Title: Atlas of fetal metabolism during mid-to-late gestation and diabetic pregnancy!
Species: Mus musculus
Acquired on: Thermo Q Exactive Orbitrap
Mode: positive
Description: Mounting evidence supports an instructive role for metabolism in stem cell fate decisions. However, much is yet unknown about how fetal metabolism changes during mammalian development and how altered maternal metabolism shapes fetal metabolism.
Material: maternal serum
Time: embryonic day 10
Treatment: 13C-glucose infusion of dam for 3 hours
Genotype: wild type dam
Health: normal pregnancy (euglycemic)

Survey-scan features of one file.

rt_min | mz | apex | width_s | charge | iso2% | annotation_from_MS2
5.83 | 70.0657 | 3.7e5 | 10 | - | - |
5.88 | 189.1229 | 1.1e6 | 25 | 1 | - |
5.88 | 116.0371 | 5.6e5 | 16 | - | - |
5.88 | 116.0831 | 5.5e5 | 19 | 1 | - |
5.88 | 116.0671 | 4.0e5 | 22 | - | - |
5.93 | 116.0706 | 7.9e7 | 25 | 1 | 1 |
5.93 | 117.0739 | 5.8e6 | 25 | 1 | 4 |
5.93 | 327.1573 | 1.3e6 | 32 | 1 | 4 |
5.93 | 731.2374 | 1.0e6 | 25 | 1 | - |
5.93 | 70.0657 | 5.2e5 | 22 | 1 | - |
5.98 | 116.0845 | 8.9e5 | 12 | 1 | - |
5.98 | 231.1333 | 8.4e5 | 22 | 1 | 3 | C10H19N2O4+
5.98 | 116.0561 | 7.1e5 | 28 | 1 | - |
5.98 | 116.1033 | 7.1e5 | 19 | 1 | - |
5.98 | 116.0377 | 5.9e5 | 32 | 1 | - |
5.98 | 116.0740 | 5.2e5 | 22 | - | - |
5.98 | 116.0663 | 4.3e5 | 25 | - | - |
6.03 | 229.1540 | 3.8e5 | 29 | 1 | - |
6.08 | 248.1233 | 9.7e5 | 25 | 1 | 2 |
6.08 | 116.0853 | 7.3e5 | 13 | 1 | - |
6.08 | 116.0368 | 5.8e5 | 16 | 1 | - |
6.08 | 116.1042 | 4.8e5 | 22 | 1 | - |
6.14 | 133.0605 | 6.6e6 | 28 | 1 | 1 |
6.14 | 182.0808 | 5.4e6 | 29 | 1 | - | Tyrosine, C9H11NO3 [M+H]+
6.14 | 115.0504 | 1.8e6 | 28 | 1 | - |
6.14 | 118.0772 | 7.9e5 | 13 | - | - |
6.14 | 146.0808 | 4.2e5 | 29 | 1 | - |
6.14 | 136.0754 | 3.8e5 | 25 | 1 | - |
6.14 | 165.0543 | 3.7e5 | 29 | 1 | - |
6.19 | 122.0811 | 4.0e6 | 22 | 1 | - |
6.19 | 155.0423 | 4.0e5 | 25 | 1 | - |
6.24 | 234.0764 | 5.8e5 | 54 | - | - |
6.24 | 333.1678 | 4.3e5 | 23 | 1 | 4 |
6.30 | 162.1120 | 2.5e7 | 26 | 1 | 1 | C7H16NO3+
6.30 | 160.1329 | 1.5e7 | 26 | 1 | 1 |
6.30 | 175.1073 | 6.4e6 | 13 | 1 | 1 |
6.35 | 166.0529 | 1.1e6 | 19 | 1 | 5 | Methionine sulfoxide, C5H11NO3S [M+H]+
6.35 | 146.1173 | 9.0e5 | 23 | 1 | - | C7H16NO2+
6.35 | 197.0892 | 5.3e5 | 16 | 1 | - |
6.41 | 175.1074 | 8.5e6 | 16 | 1 | 1 |
6.51 | 104.0708 | 2.8e6 | 35 | 1 | - |
6.51 | 292.0091 | 7.4e5 | 28 | 1 | - |
6.51 | 297.0051 | 4.2e5 | 19 | 1 | 58 |
6.62 | 191.1022 | 7.8e5 | 50 | 1 | - | C7H15N2O4+
6.68 | 284.1331 | 6.1e5 | 34 | 1 | 8 |
6.68 | 148.0601 | 5.1e5 | 28 | 1 | - |
6.73 | 235.0918 | 4.6e7 | 27 | 1 | 1 |
6.73 | 169.0353 | 5.1e5 | 15 | - | - |
6.73 | 241.1287 | 3.6e5 | 21 | 1 | - |
6.78 | 183.0860 | 7.8e5 | 18 | 1 | - |
6.78 | 235.0868 | 6.6e5 | 18 | - | - |
6.82 | 159.0510 | 3.6e6 | 15 | 1 | - | C4H7N4O3+
6.82 | 282.1175 | 3.0e6 | 21 | 1 | 16 |
6.82 | 252.1070 | 2.2e6 | 21 | - | - |
6.82 | 253.1104 | 7.4e5 | 21 | - | - |
6.82 | 288.1376 | 6.3e5 | 21 | - | - |
6.82 | 192.0651 | 5.4e5 | 18 | - | - |
6.82 | 258.1271 | 4.7e5 | 21 | 1 | - |
6.87 | 198.0968 | 2.8e7 | 18 | 1 | 12 |
6.87 | 201.1069 | 2.6e6 | 15 | 1 | 20 |
6.87 | 713.0647 | 2.2e6 | 18 | 1 | 83 |
6.87 | 711.0678 | 2.0e6 | 18 | 1 | - |
6.87 | 163.0597 | 1.5e6 | 15 | 1 | 10 |
6.87 | 717.0589 | 1.0e6 | 18 | 1 | 41 |
6.87 | 709.0707 | 9.6e5 | 18 | 1 | - |
6.87 | 158.1536 | 8.2e5 | 21 | 1 | - |
6.87 | 142.0472 | 8.1e5 | 15 | - | - |
6.87 | 145.0492 | 5.7e5 | 15 | - | - |
6.87 | 255.1170 | 5.7e5 | 21 | 1 | 20 |
6.87 | 239.1383 | 5.1e5 | 59 | - | - | C12H19N2O3+
6.87 | 302.0699 | 4.9e5 | 21 | 1 | 14 |
6.87 | 254.1138 | 4.7e5 | 21 | - | - |
6.87 | 120.0795 | 4.6e5 | 27 | - | - |
6.87 | 669.1779 | 4.1e5 | 27 | 1 | 35 |
6.92 | 212.0945 | 3.2e7 | 37 | 1 | 5 | C7H18NO4S+
6.92 | 204.1169 | 4.5e6 | 15 | 1 | 1 |
6.92 | 180.0863 | 3.1e6 | 18 | 1 | 13 |
6.92 | 282.2783 | 2.8e6 | 12 | 1 | - |
6.92 | 300.1280 | 1.4e6 | 15 | 1 | 17 | C10H22NO9+
6.92 | 181.0328 | 1.3e6 | 21 | 1 | - |
6.92 | 74.0606 | 1.2e6 | 12 | - | - |
6.92 | 120.0507 | 6.5e5 | 12 | - | - |
6.92 | 280.2626 | 6.3e5 | 12 | - | - |
6.92 | 186.1064 | 5.7e5 | 18 | - | - |
6.92 | 194.0842 | 5.5e5 | 128 | 1 | 5 |
6.92 | 120.0302 | 5.1e5 | 18 | - | - |
6.92 | 223.0918 | 4.1e5 | 18 | - | - |
6.92 | 304.0992 | 3.9e5 | 15 | 1 | 21 |
6.97 | 120.0655 | 5.7e7 | 18 | 1 | 1 | C4H10NO3+
6.97 | 102.0552 | 3.4e6 | 18 | 1 | - |
6.97 | 121.0688 | 2.5e6 | 18 | 1 | - |
6.97 | 104.0708 | 1.8e6 | 22 | - | - |
6.97 | 188.1025 | 4.1e5 | 22 | - | - |
7.02 | 205.0814 | 7.1e5 | 19 | - | - |
7.02 | 219.0469 | 6.4e5 | 19 | 1 | 11 |
7.02 | 120.0517 | 5.3e5 | 18 | - | - |
7.02 | 219.0260 | 4.7e5 | 28 | 1 | 17 |
7.02 | 331.1521 | 4.1e5 | 15 | - | - |
7.02 | 120.0814 | 4.1e5 | 16 | - | - |
7.08 | 90.0553 | 1.8e6 | 21 | - | - |
7.08 | 234.0764 | 8.1e5 | 21 | - | - |
7.08 | 383.0853 | 5.5e5 | 25 | 1 | - |
7.13 | 258.1093 | 8.8e6 | 22 | 1 | 1 | C8H21NO6P+
7.13 | 203.0521 | 6.4e6 | 28 | - | - |
7.13 | 204.0555 | 1.7e6 | 25 | - | - |
7.13 | 209.0722 | 1.4e6 | 25 | - | - |
7.13 | 205.0589 | 9.5e5 | 25 | - | - |
7.13 | 206.0622 | 6.2e5 | 28 | 1 | 23 |
7.13 | 391.0998 | 4.5e5 | 22 | - | - |
7.13 | 244.0784 | 4.3e5 | 22 | - | - |
7.13 | 177.0866 | 4.1e5 | 25 | - | - |
7.19 | 132.0665 | 1.4e7 | 19 | 1 | 1 |
7.19 | 284.0788 | 7.4e5 | 19 | 1 | 17 |
7.19 | 383.1144 | 5.0e5 | 25 | - | - |
7.19 | 318.1285 | 3.8e5 | 28 | 1 | 19 |
7.23 | 156.0764 | 3.2e7 | 37 | 1 | - | C6H9N3O2 [M+H]+
7.23 | 110.0714 | 1.5e6 | 22 | 1 | - | C5H8N3+
7.23 | 132.0358 | 1.4e6 | 12 | - | - |
7.23 | 270.1174 | 7.8e5 | 19 | - | - |
7.23 | 132.1151 | 7.7e5 | 15 | - | - |
7.23 | 132.0855 | 6.3e5 | 12 | - | - |
7.23 | 148.0035 | 4.6e5 | 28 | - | - |
7.29 | 90.0553 | 1.5e7 | 18 | 1 | 6 |
7.29 | 309.1281 | 2.3e6 | 22 | - | - |
7.29 | 132.0934 | 2.0e6 | 15 | 1 | - |
7.29 | 310.1315 | 9.0e5 | 25 | - | - |
7.29 | 311.1348 | 6.1e5 | 25 | - | - |
7.29 | 315.1483 | 5.0e5 | 22 | 1 | 11 |
7.29 | 312.1383 | 4.1e5 | 22 | - | - |
7.29 | 307.1125 | 3.7e5 | 21 | - | - |
7.34 | 132.0764 | 2.3e8 | 21 | 1 | - |
7.34 | 147.0760 | 1.2e8 | 12 | - | - |
7.34 | 133.0798 | 1.1e7 | 21 | 1 | - |
7.34 | 133.0736 | 2.7e6 | 21 | 1 | - |
7.34 | 215.0690 | 1.5e6 | 18 | 1 | 7 |
7.34 | 230.0951 | 7.3e5 | 24 | - | - |
7.34 | 263.1454 | 5.1e5 | 18 | 1 | - |
7.34 | 84.0447 | 5.1e5 | 12 | - | - |
7.34 | 465.0975 | 3.7e5 | 18 | 1 | - |
7.39 | 126.0219 | 9.2e6 | 24 | 1 | 5 |
7.39 | 93.0653 | 2.2e6 | 28 | - | - |
7.39 | 132.0920 | 2.2e6 | 12 | 1 | - |
7.39 | 132.0593 | 2.0e6 | 18 | - | - |
7.39 | 132.1168 | 1.9e6 | 21 | 1 | - |
7.39 | 132.0372 | 1.6e6 | 12 | 1 | - |
7.39 | 132.0719 | 1.5e6 | 21 | - | - |
7.39 | 148.0732 | 1.2e6 | 12 | - | - |
7.39 | 132.0624 | 4.5e5 | 15 | - | - |
7.44 | 132.0355 | 1.6e6 | 12 | 1 | - |
7.44 | 147.0556 | 1.6e6 | 27 | 1 | 9 |
7.44 | 251.0358 | 7.7e5 | 21 | - | - |
7.44 | 143.0483 | 7.0e5 | 24 | - | - |
7.44 | 132.0862 | 4.0e5 | 21 | - | - |
7.44 | 132.0965 | 3.8e5 | 34 | - | - |
7.49 | 147.1227 | 1.4e6 | 18 | 1 | 11 |
7.49 | 147.0278 | 1.2e6 | 15 | 1 | 9 |
7.49 | 348.0692 | 9.4e5 | 21 | 1 | - |
7.49 | 147.0687 | 5.2e5 | 24 | - | - |
7.54 | 147.0761 | 1.8e8 | 18 | 1 | 10 | Glutamine, C5H10N2O3 [M+H]+
7.54 | 130.0498 | 2.3e7 | 25 | - | - |
7.54 | 150.0861 | 5.9e6 | 25 | 1 | 3 |
7.54 | 131.0531 | 4.4e6 | 25 | 1 | - |
7.54 | 132.0569 | 3.0e6 | 25 | - | - |
7.54 | 148.0733 | 1.3e6 | 15 | 1 | 12 |
7.54 | 293.1445 | 1.2e6 | 18 | 1 | 22 |
7.54 | 169.0579 | 8.7e5 | 15 | 1 | 9 |
7.54 | 101.0712 | 3.9e5 | 28 | - | - |
7.59 | 190.1181 | 2.0e6 | 25 | 1 | - |
7.59 | 133.0603 | 2.0e6 | 21 | 1 | - |
7.59 | 147.0700 | 1.1e6 | 25 | - | - |
7.59 | 147.0713 | 9.5e5 | 21 | - | - |
7.59 | 84.0448 | 6.5e5 | 15 | 1 | 10 |
7.59 | 147.0839 | 4.0e5 | 25 | - | - |
7.64 | 147.0949 | 1.7e6 | 28 | - | - |
7.64 | 358.1630 | 3.9e5 | 18 | 1 | - |
7.69 | 446.1855 | 1.9e6 | 18 | 1 | - | C16H32NO13+
7.69 | 147.0295 | 1.1e6 | 15 | - | - |
7.69 | 456.0582 | 4.3e5 | 15 | - | - |
7.69 | 363.1498 | 3.6e5 | 12 | - | - |
7.75 | 511.1070 | 1.9e6 | 15 | 1 | 20 |
7.75 | 282.2785 | 1.7e6 | 12 | 1 | - |
7.75 | 307.1129 | 4.8e5 | 15 | - | - |
7.75 | 517.1271 | 3.9e5 | 15 | - | - |
7.75 | 219.0971 | 3.8e5 | 21 | 1 | - |
7.75 | 477.1130 | 3.8e5 | 15 | 1 | - |
7.79 | 217.0815 | 1.2e7 | 14 | 1 | 1 | C8H13N2O5+
7.79 | 189.0866 | 4.5e5 | 18 | - | - |
7.79 | 308.0904 | 4.4e5 | 27 | 1 | - |
7.84 | 190.0706 | 2.5e6 | 18 | 1 | 11 | N-acetyl-dl-glutamic acid, C7H11NO5 [M+H]+
7.84 | 346.0195 | 8.0e5 | 21 | - | - |
7.84 | 331.1166 | 4.9e5 | 18 | - | - |
7.88 | 599.6132 | 2.2e6 | 21 | 3 | - |
7.88 | 288.0743 | 6.4e5 | 27 | 1 | 15 |
7.88 | 331.5459 | 5.0e5 | 57 | - | - |
7.88 | 134.0446 | 4.6e5 | 36 | - | - |
7.93 | 331.0438 | 2.2e8 | 63 | 1 | 2 |
7.93 | 661.0807 | 3.4e7 | 51 | 1 | 6 |
7.93 | 315.0665 | 2.2e7 | 64 | 1 | 12 |
7.93 | 372.0704 | 1.9e7 | 66 | 1 | 2 |
7.93 | 496.0624 | 1.8e7 | 46 | 2 | - |
7.93 | 349.0544 | 5.4e6 | 57 | 1 | - |
7.93 | 335.0367 | 4.5e6 | 63 | 1 | - |
7.93 | 186.5391 | 2.7e6 | 57 | - | - |
7.93 | 661.5823 | 2.4e6 | 21 | 1 | 14 |
7.93 | 293.0798 | 2.0e6 | 66 | - | - |
7.93 | 488.0736 | 2.0e6 | 48 | 2 | - |
7.93 | 73.4529 | 1.9e6 | 27 | - | - |
7.93 | 293.1501 | 1.8e6 | 21 | 1 | - |
7.93 | 160.0601 | 1.7e6 | 66 | 1 | - | C6H10NO4+
7.93 | 665.0735 | 1.6e6 | 51 | 1 | - |
7.93 | 653.0921 | 1.3e6 | 39 | 2 | - |
7.93 | 390.0808 | 1.3e6 | 63 | - | - |
7.93 | 826.0991 | 1.2e6 | 33 | 2 | - |
7.93 | 991.1181 | 9.9e5 | 48 | 1 | 12 |
7.93 | 898.9162 | 9.7e5 | 21 | 2 | - |
7.93 | 975.1397 | 7.4e5 | 40 | 1 | 20 |
7.93 | 293.0749 | 7.2e5 | 66 | - | - |
7.93 | 818.1101 | 6.1e5 | 18 | 2 | - |
7.93 | 175.0311 | 5.6e5 | 57 | - | - |
7.93 | 102.0543 | 5.1e5 | 27 | - | - |
7.93 | 73.2736 | 5.1e5 | 66 | - | - |
7.93 | 82.7602 | 4.4e5 | 63 | - | - |
7.93 | 132.0654 | 4.4e5 | 70 | - | - |
7.93 | 339.0342 | 4.3e5 | 60 | - | - |
7.93 | 498.5604 | 4.0e5 | 27 | - | - |
7.93 | 287.0542 | 3.7e5 | 60 | - | - |
7.93 | 73.5644 | 3.7e5 | 48 | - | - |
7.93 | 370.5312 | 3.7e5 | 54 | - | - |
7.98 | 293.0969 | 2.6e8 | 66 | 1 | 2 | EDTA, C10H16N2O8 [M+H]+
7.98 | 645.1033 | 5.5e6 | 54 | 1 | 18 |
7.98 | 331.0361 | 4.4e6 | 63 | - | - |
7.98 | 331.1996 | 1.3e6 | 24 | 1 | - |
7.98 | 106.0500 | 1.2e6 | 21 | - | - |
7.98 | 330.8798 | 1.2e6 | 18 | 1 | - |
7.98 | 331.0646 | 1.1e6 | 63 | - | - |
7.98 | 829.0946 | 1.0e6 | 18 | 1 | 13 |
7.98 | 436.0865 | 7.8e5 | 21 | 1 | - |
7.98 | 580.0694 | 7.2e5 | 16 | - | - |
7.98 | 331.0604 | 6.8e5 | 39 | - | - |
7.98 | 353.0256 | 6.3e5 | 70 | 1 | - |
8.04 | 499.0577 | 5.5e6 | 18 | 1 | - |
8.04 | 498.0575 | 3.2e6 | 24 | - | - |
8.04 | 497.0561 | 2.0e6 | 12 | - | - |
8.04 | 293.0396 | 1.7e6 | 18 | 1 | - |
8.04 | 293.1107 | 1.6e6 | 57 | - | - |
8.04 | 415.0508 | 1.2e6 | 18 | - | - |
8.04 | 184.0730 | 1.1e6 | 21 | - | - | C5H15NO4P+
8.04 | 406.0757 | 8.7e5 | 21 | 1 | - |
8.04 | 148.0601 | 8.7e5 | 21 | 1 | - |
8.04 | 828.0943 | 5.6e5 | 18 | - | - |
8.04 | 414.5509 | 5.4e5 | 18 | - | - |
8.04 | 414.0497 | 5.0e5 | 16 | - | - |
8.04 | 579.5690 | 3.8e5 | 16 | 1 | - |
8.09 | 293.1141 | 1.7e6 | 66 | - | - |
8.09 | 293.1240 | 4.3e5 | 66 | - | - |
8.14 | 176.1027 | 9.0e6 | 18 | 1 | 3 | Citrulline, C6H13N3O3 [M+H]+
8.14 | 159.0761 | 1.4e6 | 18 | 1 | - |
8.14 | 296.1045 | 5.0e5 | 66 | - | - |
8.19 | 293.0448 | 1.7e6 | 46 | - | - |
8.19 | 330.9809 | 1.2e6 | 43 | 1 | - |
8.19 | 162.0758 | 1.1e6 | 18 | 1 | - |
8.19 | 293.2346 | 9.4e5 | 43 | - | - |
8.19 | 508.0456 | 7.4e5 | 31 | 1 | 47 |
8.19 | 331.2090 | 6.6e5 | 43 | - | - |
8.19 | 346.0085 | 6.2e5 | 28 | - | - |
8.19 | 293.0302 | 4.8e5 | 60 | - | - |
8.19 | 376.0636 | 3.9e5 | 66 | - | - |
8.19 | 689.0427 | 3.7e5 | 31 | 1 | - |
8.24 | 355.0104 | 5.3e6 | 27 | 1 | 52 |
8.24 | 359.0058 | 1.9e6 | 27 | 1 | - |
8.24 | 293.0836 | 1.6e6 | 64 | - | - |
8.24 | 685.0470 | 1.0e6 | 27 | 1 | 53 |
8.29 | 330.8895 | 7.6e5 | 21 | - | - |
8.29 | 102.0543 | 4.4e5 | 27 | - | - |
8.34 | 73.4529 | 1.2e6 | 31 | - | - |
8.34 | 187.0407 | 3.8e5 | 60 | 2 | - |
8.39 | 350.0144 | 3.9e6 | 27 | 1 | - |
8.39 | 293.1514 | 1.8e6 | 37 | 1 | - |
8.39 | 331.1085 | 1.3e6 | 24 | 1 | - |
8.39 | 680.0520 | 8.9e5 | 24 | 1 | - |
8.39 | 505.5483 | 4.6e5 | 27 | 2 | - |
8.39 | 276.1180 | 3.9e5 | 19 | 1 | - |
8.44 | 349.0167 | 2.4e6 | 27 | - | - |
8.49 | 292.9635 | 1.7e6 | 70 | - | - |
8.49 | 293.1564 | 1.2e6 | 18 | 1 | - |
8.49 | 497.0651 | 1.1e6 | 36 | - | - |
8.49 | 351.0112 | 7.6e5 | 31 | 1 | 17 |
8.49 | 104.0708 | 5.7e5 | 27 | - | - |
8.49 | 192.0321 | 5.5e5 | 21 | 1 | - |
8.49 | 679.0533 | 4.9e5 | 24 | - | - |
8.55 | 293.0385 | 1.6e6 | 36 | - | - |
8.59 | 293.1293 | 5.5e5 | 34 | - | - |
8.69 | 292.9610 | 1.2e6 | 12 | - | - |
8.69 | 293.2292 | 9.7e5 | 19 | 1 | - |
8.69 | 330.8807 | 7.8e5 | 12 | - | - |
8.69 | 293.0648 | 5.0e5 | 28 | - | - |
8.91 | 315.0788 | 7.1e6 | 25 | 1 | 2 |
8.91 | 104.0709 | 7.2e5 | 139 | - | - |
8.96 | 429.0206 | 1.2e6 | 16 | 1 | - |
9.01 | 526.9974 | 4.7e5 | 16 | 1 | - |
9.06 | 118.0864 | 7.4e5 | 117 | - | - |
9.06 | 263.0867 | 3.8e5 | 22 | 1 | - |
9.22 | 309.0920 | 1.0e6 | 16 | 1 | - |
9.33 | 104.1072 | 1.2e6 | 10 | - | - |
9.44 | 337.1709 | 7.5e5 | 20 | 1 | 18 |
9.56 | 104.1073 | 5.0e6 | 17 | 1 | - |
9.61 | 427.0942 | 7.9e5 | 20 | 1 | 6 |
9.61 | 175.1439 | 6.6e5 | 21 | 1 | - |
9.90 | 147.1126 | 1.4e6 | 21 | 1 | - |
9.96 | 203.1500 | 3.0e6 | 21 | 1 | - |
10.01 | 100.1124 | 1.9e6 | 14 | - | - | C6H14N+
10.24 | 100.1124 | 2.6e6 | 31 | 1 | - | C6H14N+
10.24 | 367.1338 | 1.1e6 | 17 | 1 | 2 |
10.41 | 248.0212 | 3.9e5 | 17 | - | - |
10.47 | 293.0970 | 5.4e6 | 27 | 1 | 2 | EDTA, C10H16N2O8 [M+H]+
10.64 | 189.1595 | 1.7e6 | 20 | 1 | - | C9H21N2O2+
10.69 | 210.0606 | 4.0e6 | 17 | 1 | 9 |
10.69 | 193.0340 | 3.6e5 | 17 | 1 | 10 | Citric acid, C6H8O7 [M+H]+
10.75 | 215.0157 | 3.6e6 | 16 | 1 | 9 |
10.75 | 230.9897 | 4.1e5 | 16 | 1 | 8 |
10.75 | 297.0559 | 3.7e5 | 23 | 1 | 14 |
10.85 | 191.1387 | 1.3e6 | 20 | 1 | 1 |
10.96 | 133.0970 | 3.5e6 | 20 | 1 | 1 |
10.96 | 116.0707 | 8.7e5 | 20 | 1 | 1 | C5H9NO2 [M+H]+
11.37 | 161.1281 | 3.1e6 | 21 | 1 | - | N-Methyllysine, C7H16N2O2 [M+H]+
11.49 | 177.1019 | 8.5e5 | 46 | 1 | - |
11.49 | 160.0754 | 7.1e5 | 52 | 1 | - |
11.91 | 147.1124 | 2.8e7 | 11 | 1 | 1 |
11.91 | 130.0861 | 1.6e6 | 11 | - | - |
11.91 | 137.0707 | 6.9e5 | 27 | 1 | - | C7H9N2O+
12.02 | 293.2173 | 2.0e6 | 20 | 1 | 1 |
12.02 | 169.0943 | 1.7e6 | 30 | - | - |
12.02 | 147.0924 | 5.1e5 | 17 | 1 | - |
12.07 | 130.0861 | 3.0e6 | 20 | 1 | 1 | C6H12NO2+
12.07 | 358.1994 | 1.5e6 | 27 | 1 | 4 |
12.07 | 147.1310 | 5.5e5 | 16 | 1 | - |
12.07 | 147.0660 | 4.5e5 | 20 | 1 | - |
12.07 | 315.1992 | 3.8e5 | 27 | 1 | - |
12.18 | 212.0946 | 5.5e6 | 268 | 1 | 1 | C7H18NO4S+
12.18 | 147.0940 | 3.7e5 | 27 | - | - |
12.58 | 175.1186 | 3.2e7 | 31 | 1 | 1 |
12.58 | 197.1005 | 5.3e5 | 27 | 1 | - | Arginine, C6H14N4O2 [M+Na]+
12.58 | 176.1162 | 4.6e5 | 31 | 1 | - |
13.03 | 189.1343 | 2.6e6 | 28 | 1 | - | Homoarginine, C7H16N4O2 [M+H]+
16.43 | 234.0765 | 3.9e5 | 170 | 1 | - |
16.48 | 128.9381 | 5.6e5 | 13 | - | - |
16.48 | 118.0863 | 5.4e5 | 542 | - | - | C5H12NO2+
16.54 | 274.9095 | 9.1e6 | 23 | 1 | 2 |
16.54 | 340.8810 | 3.6e6 | 23 | 1 | 2 |
16.54 | 464.8816 | 2.5e6 | 19 | 1 | 4 |
16.54 | 106.9717 | 2.4e6 | 29 | - | - |
16.54 | 252.9276 | 2.2e6 | 23 | - | - |
16.54 | 548.8637 | 2.2e6 | 19 | 1 | 4 |
16.54 | 486.8634 | 1.8e6 | 19 | 1 | 4 |
16.54 | 632.8458 | 1.7e6 | 19 | 1 | 4 |
16.54 | 380.8736 | 1.6e6 | 19 | 1 | - |
16.54 | 610.8639 | 1.5e6 | 19 | 1 | 5 |
16.54 | 424.8632 | 1.5e6 | 19 | 1 | - |
16.54 | 716.8278 | 1.2e6 | 19 | 1 | 4 |
16.54 | 570.8455 | 1.1e6 | 19 | 1 | 4 |
16.54 | 446.8450 | 9.5e5 | 19 | 1 | - |
16.54 | 800.8100 | 8.6e5 | 19 | 1 | 5 |
16.54 | 654.8277 | 7.8e5 | 19 | 1 | 4 |
16.54 | 128.9926 | 6.1e5 | 19 | - | - |
16.54 | 778.8281 | 5.9e5 | 19 | 1 | 7 |
16.54 | 508.8454 | 5.6e5 | 19 | - | - |
16.54 | 884.7922 | 5.2e5 | 19 | 1 | - |
16.54 | 738.8096 | 4.2e5 | 19 | - | - |
16.54 | 676.8093 | 4.0e5 | 19 | 1 | - |
16.54 | 592.8271 | 3.7e5 | 19 | - | - |
16.59 | 128.9533 | 5.8e7 | 23 | 1 | 1 |
16.59 | 168.9456 | 3.2e7 | 23 | 1 | 1 |
16.59 | 234.9172 | 1.7e7 | 23 | 1 | 1 |
16.59 | 296.9173 | 1.1e7 | 23 | 1 | 2 |
16.59 | 318.8992 | 7.8e6 | 23 | 1 | 2 |
16.59 | 380.8993 | 5.7e6 | 23 | 1 | 3 |
16.59 | 274.9353 | 4.4e6 | 23 | 1 | 2 |
16.59 | 526.8819 | 4.2e6 | 19 | 1 | 4 |
16.59 | 358.9174 | 3.9e6 | 23 | 1 | 3 |
16.59 | 212.9353 | 3.7e6 | 23 | 1 | 1 |
16.59 | 402.8813 | 2.9e6 | 19 | 1 | 3 |
16.59 | 442.8996 | 1.5e6 | 23 | 1 | 3 |
16.59 | 694.8458 | 1.2e6 | 19 | 1 | 6 |
16.59 | 208.9380 | 6.3e5 | 23 | - | - |
16.70 | 144.9271 | 3.0e7 | 13 | 1 | 8 |
16.70 | 290.8833 | 2.7e6 | 16 | 1 | 6 |
16.70 | 334.8730 | 2.4e6 | 16 | 1 | 6 |
16.70 | 396.8733 | 1.7e6 | 16 | 1 | 7 |
16.70 | 542.8557 | 1.6e6 | 16 | 1 | 8 |
16.70 | 356.8547 | 1.1e6 | 16 | - | - |
16.70 | 480.8555 | 8.1e5 | 19 | - | - |
16.70 | 418.8552 | 8.0e5 | 16 | - | - |
16.70 | 564.8376 | 8.0e5 | 16 | 1 | 7 |
16.70 | 648.8196 | 6.1e5 | 16 | - | - |
16.70 | 458.8735 | 6.0e5 | 16 | - | - |
16.70 | 396.8474 | 5.5e5 | 16 | - | - |
16.70 | 502.8373 | 5.3e5 | 16 | - | - |
16.70 | 626.8378 | 5.1e5 | 16 | - | - |
16.70 | 732.8017 | 4.8e5 | 16 | - | - |
16.70 | 440.8374 | 4.2e5 | 16 | - | - |
